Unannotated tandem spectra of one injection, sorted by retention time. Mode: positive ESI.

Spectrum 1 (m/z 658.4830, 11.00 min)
57.071 11
74.097 100
75.100 4
89.060 12
95.086 3
107.086 2
109.102 3
133.086 5
173.132 3
191.179 7
271.205 4

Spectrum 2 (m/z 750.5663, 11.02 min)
57.071 13
74.097 100
75.100 4
81.070 4
95.086 5
107.086 3
109.101 3
121.101 3
145.101 7
159.117 4
191.179 4
201.163 3
269.226 10
315.194 4

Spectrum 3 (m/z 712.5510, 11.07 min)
57.071 13
60.045 3
74.097 100
75.100 4
81.070 3
95.086 3
107.086 3
109.101 3
121.101 2
135.117 3
159.117 2
173.133 3
191.179 11

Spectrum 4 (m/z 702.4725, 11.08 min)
57.071 12
74.097 100
75.100 4
121.101 7
147.080 4
175.112 6
241.195 3
251.179 16
252.182 4
269.190 11
270.193 3
311.201 3
329.211 12
330.214 3

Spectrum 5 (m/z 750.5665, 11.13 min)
57.071 12
74.097 100
75.100 4
81.070 4
95.086 5
101.060 12
107.086 4
109.101 4
121.101 4
187.112 3
191.180 5
269.226 6
287.236 5
315.196 4

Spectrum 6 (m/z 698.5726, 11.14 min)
57.071 12
60.045 6
74.097 100
75.100 5
81.070 3
93.070 2
95.086 5
109.101 3
121.102 3
149.096 3
191.179 10
282.279 3
337.178 3
385.271 7

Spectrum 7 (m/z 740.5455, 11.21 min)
57.071 12
74.097 100
75.100 5
95.086 4
109.102 3
119.085 2
121.101 2
135.117 3
173.132 2
191.179 10
382.199 11
383.202 3

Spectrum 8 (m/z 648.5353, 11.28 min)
57.071 12
74.097 100
75.100 4
81.070 3
95.086 4
107.086 3
109.101 3
135.117 3
147.117 2
149.133 2
191.179 9
192.183 2

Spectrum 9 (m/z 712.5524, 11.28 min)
57.071 12
60.045 4
69.070 3
74.097 100
75.100 4
81.070 4
93.070 3
95.086 6
107.086 3
109.101 4
121.101 4
135.117 3
191.179 19
192.183 3

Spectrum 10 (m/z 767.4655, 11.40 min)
57.071 15
69.070 4
74.097 100
75.100 4
81.070 4
90.977 6
109.101 4
158.964 9
191.180 8
226.952 8
330.278 22
331.282 4
653.472 10
767.460 19

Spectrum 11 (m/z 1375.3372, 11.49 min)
95.086 3
121.101 3
133.101 5
135.116 3
152.810 5
152.922 4
187.111 3
191.179 3
253.193 3
285.007 3
287.004 3
301.059 3
303.324 5
1375.336 100

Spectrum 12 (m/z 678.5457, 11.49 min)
57.070 13
74.097 100
75.100 4
81.070 4
95.086 4
109.101 3
121.101 3
133.101 3
135.117 3
191.179 15
217.041 4
217.067 3
253.194 2

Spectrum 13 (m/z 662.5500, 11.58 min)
57.071 10
74.097 100
75.100 5
95.086 3
109.101 4
121.101 2
191.179 9
216.975 4
217.001 2

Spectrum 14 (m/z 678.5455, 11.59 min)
57.071 11
74.097 100
75.100 5
81.070 4
95.086 4
109.101 4
121.101 3
123.117 2
135.117 2
149.132 3
173.133 2
191.179 13
325.216 5
349.253 3

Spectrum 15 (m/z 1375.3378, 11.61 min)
95.086 3
109.102 3
152.811 4
152.923 3
153.033 3
173.132 3
191.180 2
211.149 3
253.193 3
285.009 3
286.010 3
357.072 2
361.023 3
1375.338 100

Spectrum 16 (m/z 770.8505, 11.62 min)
57.071 14
60.045 3
69.070 3
74.097 100
75.100 4
81.070 4
90.977 28
95.086 5
109.101 4
135.117 4
158.964 28
191.179 5
226.951 48
362.926 3

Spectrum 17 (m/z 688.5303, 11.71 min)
57.071 13
74.097 100
75.100 7
89.060 10
95.086 4
133.086 4
187.112 25
191.179 4
283.205 21
284.208 4
301.216 10
303.335 6
315.231 4
615.443 6

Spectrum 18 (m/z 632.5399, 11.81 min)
57.071 13
74.097 100
75.100 5
81.070 3
90.977 79
95.086 3
109.101 2
133.101 2
158.964 66
191.179 5
226.951 91
362.928 2

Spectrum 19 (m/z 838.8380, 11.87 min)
74.097 84
81.070 7
90.977 48
109.101 5
135.116 5
158.964 53
173.132 5
191.179 8
226.951 100
226.977 5
227.955 5
294.937 6
362.925 19
430.913 4

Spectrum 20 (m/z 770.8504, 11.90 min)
57.071 12
74.097 61
81.070 4
90.977 59
95.086 4
109.101 4
158.964 54
191.179 6
216.808 13
226.951 100
227.954 4
294.938 4
303.330 3
362.927 9

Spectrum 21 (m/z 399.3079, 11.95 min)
57.070 3
62.982 23
73.029 5
74.097 26
85.998 6
89.060 3
90.977 39
129.988 100
158.964 9
167.171 3
187.111 5
197.975 14
311.294 4
399.308 73

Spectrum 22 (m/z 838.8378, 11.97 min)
74.097 59
81.070 3
90.977 51
95.086 5
133.101 4
135.117 3
158.964 52
173.132 4
191.179 5
226.951 100
227.954 4
294.938 7
362.926 18
430.911 5

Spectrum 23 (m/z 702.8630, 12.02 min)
57.071 5
74.097 30
81.070 2
89.060 10
90.977 69
129.987 2
133.086 4
158.964 63
191.179 7
218.242 3
226.951 100
227.954 4
294.938 3
362.926 6

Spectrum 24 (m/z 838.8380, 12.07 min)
74.097 43
81.070 4
90.977 47
95.086 4
109.101 3
135.117 3
158.964 48
191.180 3
226.951 100
227.955 4
294.937 5
303.331 4
362.926 18
430.915 6

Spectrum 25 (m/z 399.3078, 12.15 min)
57.070 2
62.982 23
73.029 4
74.097 21
85.998 8
90.977 44
129.988 100
158.963 9
197.975 14
225.273 2
265.961 4
311.291 3
399.309 70

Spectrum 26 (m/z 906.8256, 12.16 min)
74.097 49
90.977 41
95.086 4
121.102 3
133.102 3
158.964 51
191.180 8
217.952 9
226.951 100
226.978 3
294.938 5
303.343 3
362.926 19
430.911 6

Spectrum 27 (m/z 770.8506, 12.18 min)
57.071 5
74.097 26
90.977 62
95.086 3
109.101 2
158.964 57
191.179 2
226.951 100
227.955 4
294.939 4
362.926 9

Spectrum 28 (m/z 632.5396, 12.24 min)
57.071 7
74.097 50
75.100 2
90.977 91
95.086 2
158.964 70
187.112 3
191.179 6
226.951 100
227.954 2
362.926 3

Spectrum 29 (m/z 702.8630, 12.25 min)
57.070 4
74.097 20
89.060 8
90.977 78
95.086 2
133.086 4
158.964 65
159.967 2
191.179 3
218.240 4
226.951 100
227.955 4
294.938 2
362.926 5

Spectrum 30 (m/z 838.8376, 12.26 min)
74.097 32
81.070 2
90.977 52
93.071 2
95.086 3
109.101 2
135.117 2
158.964 53
191.179 4
226.951 100
227.954 3
294.937 5
362.926 18
430.915 5

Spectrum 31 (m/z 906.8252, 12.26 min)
74.097 47
75.100 3
81.070 3
90.977 44
95.086 4
109.101 3
121.101 3
158.964 48
191.179 5
216.950 13
226.951 100
294.937 5
362.925 21
430.910 8

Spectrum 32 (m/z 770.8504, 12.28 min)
57.071 2
74.097 21
90.977 59
129.988 2
158.964 56
191.179 2
226.951 100
227.955 4
294.938 4
303.325 4
362.925 9
430.914 2

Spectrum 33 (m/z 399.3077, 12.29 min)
62.982 25
73.029 6
74.097 20
85.998 6
90.977 49
129.988 100
133.970 2
158.964 11
181.163 2
197.975 13
265.964 3
267.056 5
311.294 3
399.308 68

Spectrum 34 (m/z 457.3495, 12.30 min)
74.097 23
80.948 3
90.976 4
95.086 3
112.125 2
129.988 4
184.888 6
457.351 100

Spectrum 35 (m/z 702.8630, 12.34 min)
57.071 2
74.097 17
89.060 8
90.977 72
95.086 2
133.086 3
158.964 61
191.180 3
216.999 5
226.951 100
227.954 4
294.938 3
362.925 5

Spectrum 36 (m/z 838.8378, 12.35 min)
74.097 24
90.977 47
109.101 3
158.964 51
226.951 100
227.954 4
294.939 5
303.341 3
362.926 18
405.334 2
430.914 5

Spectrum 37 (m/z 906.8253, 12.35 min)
74.097 36
81.070 2
90.977 40
95.085 3
107.085 3
109.101 3
158.964 47
191.179 4
226.951 100
227.955 4
294.939 6
303.326 5
362.926 21
430.914 8

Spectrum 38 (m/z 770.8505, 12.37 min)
57.070 4
74.097 21
90.977 68
158.964 60
226.951 100
227.954 4
294.937 3
303.343 4
362.926 9

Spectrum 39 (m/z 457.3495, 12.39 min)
57.071 3
74.097 23
81.070 3
90.977 3
110.150 2
129.988 6
184.889 7
457.352 100

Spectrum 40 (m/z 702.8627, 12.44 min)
74.097 9
89.060 7
90.977 67
133.086 3
158.964 57
217.006 5
226.951 100
227.955 4
294.938 3
362.926 5

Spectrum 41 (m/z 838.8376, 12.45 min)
74.097 20
81.070 3
90.977 49
95.086 3
158.964 54
191.179 3
226.951 100
227.954 4
294.938 4
303.325 3
362.926 16
430.914 6

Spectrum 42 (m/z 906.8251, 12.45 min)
74.097 29
90.977 41
95.086 3
158.964 46
191.179 5
217.161 8
226.951 100
227.955 3
294.939 6
362.927 20
430.911 8

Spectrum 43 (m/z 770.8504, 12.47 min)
57.070 3
74.097 14
90.977 62
158.964 57
226.951 100
227.954 4
294.939 3
362.926 10

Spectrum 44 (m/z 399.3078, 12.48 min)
57.070 3
62.982 24
73.029 5
74.097 14
85.998 7
90.977 44
109.066 3
129.988 100
158.964 12
197.975 13
198.956 3
267.059 2
311.294 4
399.309 66

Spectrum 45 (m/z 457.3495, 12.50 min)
74.097 17
90.977 6
106.971 2
129.987 6
134.999 2
184.889 5
191.180 3
212.791 3
218.004 12
252.875 4
261.134 3
303.352 3
457.352 100

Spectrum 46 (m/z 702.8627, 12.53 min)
74.097 10
89.060 7
90.977 75
133.086 3
158.964 63
217.013 4
226.951 100
227.955 5
294.938 3
362.926 5

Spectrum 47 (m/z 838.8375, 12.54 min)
74.097 21
90.977 49
158.964 51
191.180 2
226.951 100
227.955 4
294.939 6
303.337 2
362.926 17
430.913 5

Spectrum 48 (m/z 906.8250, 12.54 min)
74.097 26
90.977 42
95.086 2
133.101 2
158.964 48
191.180 3
217.160 8
226.951 100
227.954 3
265.960 2
294.939 5
303.327 2
362.926 18
430.913 7

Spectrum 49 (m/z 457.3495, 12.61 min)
57.071 3
66.067 2
74.097 20
80.948 3
90.977 4
129.987 5
184.889 5
252.876 3
276.822 3
303.345 8
448.335 3
457.352 100

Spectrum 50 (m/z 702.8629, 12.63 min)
74.097 9
89.060 6
90.977 79
133.086 3
158.964 63
217.012 5
226.951 100
227.955 5
294.939 2
362.925 4

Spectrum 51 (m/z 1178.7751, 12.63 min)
90.977 26
95.086 4
109.101 4
133.101 3
158.964 37
173.133 4
191.180 5
226.951 100
226.977 3
227.954 4
294.938 8
362.925 30
430.913 29
498.898 6

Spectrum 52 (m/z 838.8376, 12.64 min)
74.097 16
90.977 50
109.102 2
158.964 49
217.168 4
226.951 100
227.955 3
294.939 5
362.926 18
430.913 5

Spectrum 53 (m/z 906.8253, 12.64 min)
74.097 22
90.977 44
95.086 3
158.964 49
191.179 3
226.951 100
227.955 3
294.938 6
362.926 19
430.915 8

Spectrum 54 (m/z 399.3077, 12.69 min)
62.982 27
64.978 2
73.029 4
74.097 13
85.998 5
89.060 2
90.977 43
129.988 100
130.991 3
158.964 10
197.975 10
265.963 3
267.056 2
399.309 69

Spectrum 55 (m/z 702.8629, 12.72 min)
74.097 9
89.060 6
90.977 74
133.086 3
158.964 67
159.968 2
217.012 4
226.951 100
227.955 4
294.938 3
362.927 5

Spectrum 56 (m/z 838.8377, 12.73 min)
74.097 13
90.977 49
158.964 49
226.951 100
227.956 4
294.939 5
303.334 2
362.926 19
430.913 5

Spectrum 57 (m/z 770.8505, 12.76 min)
57.070 2
74.097 9
90.977 63
158.964 58
226.951 100
227.955 5
294.938 4
303.348 2
362.926 10

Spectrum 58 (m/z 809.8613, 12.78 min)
57.071 12
62.982 6
74.097 100
90.977 46
95.086 8
129.988 61
135.117 6
158.964 37
191.180 8
197.975 19
226.951 51
265.962 58
266.966 5
533.255 25

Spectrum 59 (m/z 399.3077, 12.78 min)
57.070 3
62.982 25
73.029 4
74.097 13
85.998 7
90.977 46
129.988 100
158.964 11
197.975 10
265.963 3
267.060 3
303.325 6
399.309 62

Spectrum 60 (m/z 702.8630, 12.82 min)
74.097 7
89.060 6
90.977 77
133.086 3
158.964 65
216.996 3
226.951 100
227.955 5
294.940 3
362.926 6

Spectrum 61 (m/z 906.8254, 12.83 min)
74.097 18
81.070 2
90.977 49
158.964 58
191.178 2
217.168 5
226.951 100
227.953 4
294.939 6
362.926 19
430.912 7

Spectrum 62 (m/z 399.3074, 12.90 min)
57.070 2
62.982 25
64.978 2
73.029 6
74.097 13
85.998 7
90.977 40
129.988 100
158.964 9
197.975 14
265.961 3
267.055 2
399.308 63

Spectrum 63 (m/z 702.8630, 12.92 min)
74.097 6
89.060 5
90.977 79
133.085 2
158.964 67
159.967 2
226.951 100
227.955 4
294.938 3
362.926 5

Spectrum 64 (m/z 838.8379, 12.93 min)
74.097 11
90.977 45
158.964 52
226.951 100
227.955 4
294.939 5
362.926 19
430.913 5

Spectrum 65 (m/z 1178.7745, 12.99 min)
90.977 23
121.101 2
135.117 2
158.964 37
173.133 2
191.179 3
226.951 100
227.955 5
294.939 5
362.926 28
430.913 30
498.900 6
566.885 4
1178.782 4

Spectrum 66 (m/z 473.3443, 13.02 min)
57.070 3
64.978 5
74.097 17
135.003 11
473.345 100

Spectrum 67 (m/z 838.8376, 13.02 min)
74.097 11
90.977 52
158.964 52
226.951 100
227.955 3
294.939 5
362.926 18
430.914 6

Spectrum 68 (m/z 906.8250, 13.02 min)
74.097 15
90.977 49
158.964 51
191.179 3
226.951 100
227.956 4
294.938 5
362.926 20
363.930 2
430.914 8

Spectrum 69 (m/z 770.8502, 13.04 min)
74.097 7
90.977 58
158.964 56
226.951 100
227.955 4
294.938 4
303.324 3
362.926 11

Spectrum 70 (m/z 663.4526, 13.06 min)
57.071 46
74.097 15
90.977 9
311.294 33
327.078 45
328.081 11
383.140 61
384.144 16
439.203 75
440.206 23
495.265 100
496.268 38
551.327 38
552.331 17

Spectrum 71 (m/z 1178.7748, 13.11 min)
90.977 25
95.086 2
109.101 2
158.964 36
191.179 3
226.951 100
227.954 3
265.963 2
294.939 4
362.926 31
430.913 30
498.901 7
566.884 4

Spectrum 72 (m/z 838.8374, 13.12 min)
74.097 11
90.977 47
158.964 52
226.951 100
227.955 3
294.939 5
362.926 17
430.913 6

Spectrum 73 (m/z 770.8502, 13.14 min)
74.097 6
90.977 63
158.964 56
226.951 100
227.955 4
294.939 5
362.926 10

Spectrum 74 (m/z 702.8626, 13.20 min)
74.097 5
89.060 4
90.977 71
133.086 2
158.964 58
159.967 2
226.951 100
227.955 4
294.938 2
362.926 5

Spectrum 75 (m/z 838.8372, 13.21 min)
74.097 9
90.977 50
158.964 51
226.951 100
227.954 4
294.939 6
362.925 19
430.912 5

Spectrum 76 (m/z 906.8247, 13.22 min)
74.097 14
90.977 45
158.964 48
191.178 2
226.951 100
227.955 3
294.939 6
362.926 22
430.913 9

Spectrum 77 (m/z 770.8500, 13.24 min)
74.097 6
90.977 64
158.964 58
159.967 2
226.951 100
227.955 4
294.938 3
303.342 2
362.926 10
706.629 2

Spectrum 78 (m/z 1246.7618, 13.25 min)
90.977 21
95.085 2
158.964 34
173.133 3
191.179 2
226.951 100
227.955 5
294.938 5
362.926 28
430.913 30
431.915 2
498.902 8
566.885 5

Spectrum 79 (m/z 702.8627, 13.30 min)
74.097 6
89.060 5
90.977 76
133.086 3
158.964 63
226.951 100
227.954 4
294.939 3
362.926 5

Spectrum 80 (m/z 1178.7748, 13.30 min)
90.977 27
95.086 3
158.964 38
191.179 3
218.248 5
226.951 100
227.955 5
294.938 5
362.926 26
363.928 3
430.913 27
431.915 3
498.903 6
566.883 3

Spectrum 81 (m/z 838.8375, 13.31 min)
74.097 10
90.977 49
158.964 52
226.951 100
227.955 4
294.939 6
362.926 18
430.913 6

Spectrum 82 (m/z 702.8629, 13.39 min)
74.097 7
89.060 4
90.977 75
158.964 64
218.238 3
226.951 100
227.955 4
294.938 3
362.926 6

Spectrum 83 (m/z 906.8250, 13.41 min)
74.097 14
90.977 49
158.964 52
191.179 2
226.951 100
227.955 5
294.939 4
303.322 2
362.926 20
430.912 8

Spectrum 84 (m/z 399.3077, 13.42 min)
62.982 26
73.029 3
74.097 11
85.998 8
90.977 47
129.988 100
158.964 11
197.974 13
198.956 3
265.964 3
311.297 2
399.308 48

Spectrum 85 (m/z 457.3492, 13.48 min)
53.066 3
57.029 3
74.097 17
90.977 4
104.140 3
106.860 2
129.988 5
184.890 9
252.877 3
457.351 100

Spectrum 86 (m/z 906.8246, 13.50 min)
74.097 12
90.977 45
158.964 51
226.951 100
227.955 4
294.938 5
362.926 18
430.913 9

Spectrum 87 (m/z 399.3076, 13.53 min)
62.982 25
73.029 3
74.097 9
85.998 7
90.977 43
129.988 100
158.964 9
197.975 14
198.958 2
265.964 3
267.059 2
399.308 59

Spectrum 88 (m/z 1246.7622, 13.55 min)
90.977 22
158.964 33
226.951 100
227.954 3
294.939 6
362.926 28
430.913 31
498.902 9
566.888 5

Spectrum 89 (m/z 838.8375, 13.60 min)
80.948 15
90.977 100
95.958 4
145.123 5
158.964 29
226.952 44

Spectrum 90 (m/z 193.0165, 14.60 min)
57.071 58
81.070 58
93.070 100
95.086 70
107.085 81
109.101 51
119.085 70
133.101 53
135.044 61
135.116 84
167.055 62
175.075 52
188.924 96
193.015 58

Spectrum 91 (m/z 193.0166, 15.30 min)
81.070 75
93.070 86
95.086 70
105.070 74
107.086 100
119.086 58
121.101 59
133.101 58
135.080 61
135.116 73
147.117 74
149.096 76
167.055 70
177.090 53

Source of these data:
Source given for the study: environmental samples
MS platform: Q Exactive HF
Preparation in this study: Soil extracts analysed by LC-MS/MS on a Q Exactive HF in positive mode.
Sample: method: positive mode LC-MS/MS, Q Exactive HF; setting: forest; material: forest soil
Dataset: Tuebingen Forest Soil Meta-Metabolome
Keywords: Soil, Meta-Metabolome
Accession: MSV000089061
